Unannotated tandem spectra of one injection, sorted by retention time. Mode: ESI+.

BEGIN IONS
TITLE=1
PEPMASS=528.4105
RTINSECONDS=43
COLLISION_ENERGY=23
57.9688 24
97.0389 21
120.0760 23
228.9663 100
502.2549 23
514.2917 22
END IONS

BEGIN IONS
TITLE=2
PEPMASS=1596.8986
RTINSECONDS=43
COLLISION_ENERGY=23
159.1682 64
174.3539 75
196.8521 69
211.5827 79
299.4548 65
349.1696 63
392.6177 77
411.2996 67
439.4920 62
450.6526 67
457.0971 76
543.4928 73
631.0129 75
772.2787 80
871.2630 69
939.8917 100
1007.2050 80
1046.2992 90
END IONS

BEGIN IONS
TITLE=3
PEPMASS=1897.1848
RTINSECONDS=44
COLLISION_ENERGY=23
164.0942 99
182.8036 89
456.9261 89
493.9072 87
1110.3400 100
1201.4900 96
END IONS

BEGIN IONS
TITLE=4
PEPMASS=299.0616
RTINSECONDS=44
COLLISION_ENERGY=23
59.0215 50
97.9190 53
148.8116 62
202.0895 100
212.2565 61
225.1282 77
227.2356 50
228.9616 67
246.0414 46
299.0601 57
END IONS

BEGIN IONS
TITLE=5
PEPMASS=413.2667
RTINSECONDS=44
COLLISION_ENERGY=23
149.1193 12
228.9687 19
313.0529 14
413.2665 100
END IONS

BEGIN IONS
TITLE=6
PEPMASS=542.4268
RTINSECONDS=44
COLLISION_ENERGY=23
59.9727 28
74.9370 30
209.1207 27
228.9695 100
352.3678 31
488.8828 30
END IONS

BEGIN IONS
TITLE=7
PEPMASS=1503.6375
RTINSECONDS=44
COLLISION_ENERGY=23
152.9186 93
153.3201 96
292.0280 90
297.3547 89
345.7643 84
449.5637 92
470.5253 90
740.2996 83
930.7932 100
1292.2069 92
1350.2244 89
1364.6604 93
END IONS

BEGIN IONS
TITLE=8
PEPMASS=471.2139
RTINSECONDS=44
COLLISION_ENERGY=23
72.0669 12
73.9638 13
84.8689 11
88.9781 19
179.1599 11
297.2360 14
354.0277 11
373.1866 10
414.0103 11
471.2124 100
END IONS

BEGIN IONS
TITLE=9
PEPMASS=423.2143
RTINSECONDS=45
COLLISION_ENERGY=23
52.9789 4
184.8972 4
229.1147 6
289.9979 4
348.8488 5
423.2137 100
END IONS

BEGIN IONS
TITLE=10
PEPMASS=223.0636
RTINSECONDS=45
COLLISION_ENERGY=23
83.1453 13
120.2517 14
143.2655 14
223.0635 100
END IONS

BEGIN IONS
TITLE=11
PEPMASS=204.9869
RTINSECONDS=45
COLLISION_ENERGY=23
107.0285 11
161.8778 11
202.0895 24
204.9870 100
END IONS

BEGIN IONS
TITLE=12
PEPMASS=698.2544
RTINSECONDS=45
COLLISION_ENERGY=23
140.0620 54
222.1684 53
228.9594 100
228.9726 66
421.0226 49
496.7169 61
END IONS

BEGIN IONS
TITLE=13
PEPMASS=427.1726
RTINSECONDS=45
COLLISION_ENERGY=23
68.9362 15
70.9620 17
79.0487 17
171.0432 16
202.0778 88
427.1723 100
END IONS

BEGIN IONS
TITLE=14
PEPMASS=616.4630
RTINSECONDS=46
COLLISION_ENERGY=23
66.8840 14
77.9746 19
183.0991 17
202.0781 100
265.2695 16
END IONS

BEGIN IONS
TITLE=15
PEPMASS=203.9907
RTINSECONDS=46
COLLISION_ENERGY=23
202.0775 70
203.9908 100
END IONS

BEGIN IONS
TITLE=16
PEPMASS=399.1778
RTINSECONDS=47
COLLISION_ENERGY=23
110.9801 2
111.9722 2
137.8287 2
202.0780 13
299.1614 3
327.3517 2
399.1777 100
END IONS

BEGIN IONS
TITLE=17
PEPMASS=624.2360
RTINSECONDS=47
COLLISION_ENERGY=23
96.0865 19
188.9469 19
196.0553 18
202.0774 100
202.9185 16
203.0846 22
228.9675 22
250.8095 19
361.0526 19
END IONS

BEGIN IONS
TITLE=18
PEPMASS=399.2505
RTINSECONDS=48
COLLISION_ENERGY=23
65.9315 91
94.0680 100
113.0268 92
365.2064 85
385.6614 91
END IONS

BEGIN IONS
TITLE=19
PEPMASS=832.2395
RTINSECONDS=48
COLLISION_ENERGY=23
114.0292 9
147.8562 8
219.7902 8
221.0847 13
239.0954 13
281.0517 12
299.0622 32
341.0212 9
355.0699 100
359.0287 13
415.0373 19
429.0900 14
487.7575 9
515.4838 9
705.3131 9
END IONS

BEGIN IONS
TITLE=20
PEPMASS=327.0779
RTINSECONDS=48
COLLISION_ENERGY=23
52.5034 28
54.5115 21
61.7537 22
72.7169 25
87.4427 28
91.4109 22
134.2691 24
220.4115 24
320.0911 25
327.0780 100
END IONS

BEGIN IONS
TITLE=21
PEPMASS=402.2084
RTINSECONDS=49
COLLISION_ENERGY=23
55.6111 83
103.4858 100
110.7230 89
116.0886 88
126.2809 87
128.6077 81
181.1242 91
260.1796 82
END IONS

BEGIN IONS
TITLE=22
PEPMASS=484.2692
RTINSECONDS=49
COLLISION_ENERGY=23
54.0546 29
72.0879 27
111.8513 27
114.1534 29
228.9702 45
304.0793 30
484.2749 100
END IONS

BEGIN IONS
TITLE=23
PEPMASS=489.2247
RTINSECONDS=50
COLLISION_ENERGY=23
71.9521 5
89.8930 5
202.0895 10
489.2258 100
END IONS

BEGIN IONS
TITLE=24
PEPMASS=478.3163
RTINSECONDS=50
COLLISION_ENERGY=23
88.9782 60
127.9690 42
202.0896 100
228.9649 56
398.9540 57
434.3613 52
END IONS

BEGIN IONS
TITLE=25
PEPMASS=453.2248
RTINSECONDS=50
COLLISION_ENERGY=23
73.0217 20
162.9436 19
166.8430 21
191.1587 21
215.0118 21
228.9584 63
228.9742 47
453.2263 100
END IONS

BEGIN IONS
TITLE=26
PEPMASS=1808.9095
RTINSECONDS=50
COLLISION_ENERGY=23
202.0893 100
215.2503 49
287.0793 53
350.8058 50
363.4190 56
502.4218 66
545.8361 57
594.1928 53
626.9063 57
645.7147 60
693.6612 61
988.8507 67
END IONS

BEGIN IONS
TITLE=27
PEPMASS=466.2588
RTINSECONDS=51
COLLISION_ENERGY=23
134.8616 71
228.9633 100
235.8633 66
261.1213 62
275.0767 67
334.6813 70
448.4116 73
END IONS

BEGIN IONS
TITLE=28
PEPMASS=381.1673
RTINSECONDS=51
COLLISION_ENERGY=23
70.0178 7
202.8783 5
207.2347 5
280.1633 6
375.0890 5
381.1671 100
END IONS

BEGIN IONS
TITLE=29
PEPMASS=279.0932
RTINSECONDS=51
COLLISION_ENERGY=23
60.2873 5
66.1948 6
83.1072 5
107.2710 5
116.1767 5
173.3108 5
202.2293 5
279.0931 100
END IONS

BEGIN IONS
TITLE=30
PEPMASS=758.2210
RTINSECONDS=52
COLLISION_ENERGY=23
149.0452 8
169.9133 8
221.0843 20
225.0425 16
239.0951 25
251.7940 7
255.2982 7
270.3224 10
281.0505 42
299.0613 100
299.0815 7
307.9346 7
341.0182 15
355.0694 47
358.3698 7
359.0280 41
369.1225 7
415.0370 50
429.0883 82
454.7807 8
503.1072 69
624.3525 7
701.6716 7
717.0301 8
758.2182 10
END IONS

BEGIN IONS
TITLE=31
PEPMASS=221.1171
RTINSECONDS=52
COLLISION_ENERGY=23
79.8983 5
88.9783 6
90.9768 19
100.9925 5
165.8807 5
202.0894 9
221.1174 100
END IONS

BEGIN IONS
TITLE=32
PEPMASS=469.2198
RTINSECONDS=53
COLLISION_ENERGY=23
202.0894 34
209.9643 31
271.1904 21
303.8546 26
469.2184 100
END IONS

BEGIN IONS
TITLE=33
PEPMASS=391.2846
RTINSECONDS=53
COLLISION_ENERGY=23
71.5422 84
116.6184 71
137.8966 72
144.6924 74
196.3076 73
228.9617 100
END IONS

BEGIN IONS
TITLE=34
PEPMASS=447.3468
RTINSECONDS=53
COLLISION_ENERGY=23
53.8685 100
69.3510 91
84.8845 85
210.5967 78
222.6860 88
224.0751 93
329.5264 83
392.6105 94
END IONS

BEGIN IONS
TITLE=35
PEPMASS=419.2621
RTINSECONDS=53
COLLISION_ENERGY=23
66.9544 22
78.0234 23
172.2134 22
202.0895 46
228.9639 100
346.0417 26
357.8520 29
364.9968 23
381.0952 26
417.3903 25
END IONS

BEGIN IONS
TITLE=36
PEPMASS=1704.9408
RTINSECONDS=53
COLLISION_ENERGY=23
158.0197 76
236.9342 90
281.0186 86
599.8062 85
611.4839 88
816.4236 88
1226.2911 100
1526.2494 88
END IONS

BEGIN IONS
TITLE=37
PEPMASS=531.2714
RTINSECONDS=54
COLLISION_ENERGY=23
61.9858 17
88.9778 19
99.1282 16
126.1038 16
228.9682 61
239.0092 16
239.8900 16
307.8310 16
378.2971 17
424.8559 17
524.2443 16
531.2725 100
END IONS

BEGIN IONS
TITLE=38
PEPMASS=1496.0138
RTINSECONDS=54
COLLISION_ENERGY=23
157.1647 28
184.1084 28
202.0894 46
228.9594 100
361.0180 30
404.7911 29
1032.3214 26
1417.8673 30
END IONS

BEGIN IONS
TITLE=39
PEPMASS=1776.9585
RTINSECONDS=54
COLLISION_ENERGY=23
153.4462 54
184.7978 50
198.7988 52
199.6944 60
220.3799 53
228.9710 100
273.8141 59
293.4586 52
361.4813 49
401.4824 50
447.4814 52
543.4266 58
END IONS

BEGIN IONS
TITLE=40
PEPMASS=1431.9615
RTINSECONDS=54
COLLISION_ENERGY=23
228.9626 100
354.6632 53
405.8052 60
469.9758 59
502.2839 68
706.9024 55
857.8378 55
1027.2264 61
END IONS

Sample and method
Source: Homo sapiens
Instrument: Thermo Orbitrap Exploris 240
Strain: HFF-hTERT fibroblasts
Material: cultured fibroblast cells
Treatment: mock infection
Time: 48 hours post infection
Run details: chromatography: Reversed phase; Phenomenex Kinetex C18 (100 x 2.1mm,2.6um)
Data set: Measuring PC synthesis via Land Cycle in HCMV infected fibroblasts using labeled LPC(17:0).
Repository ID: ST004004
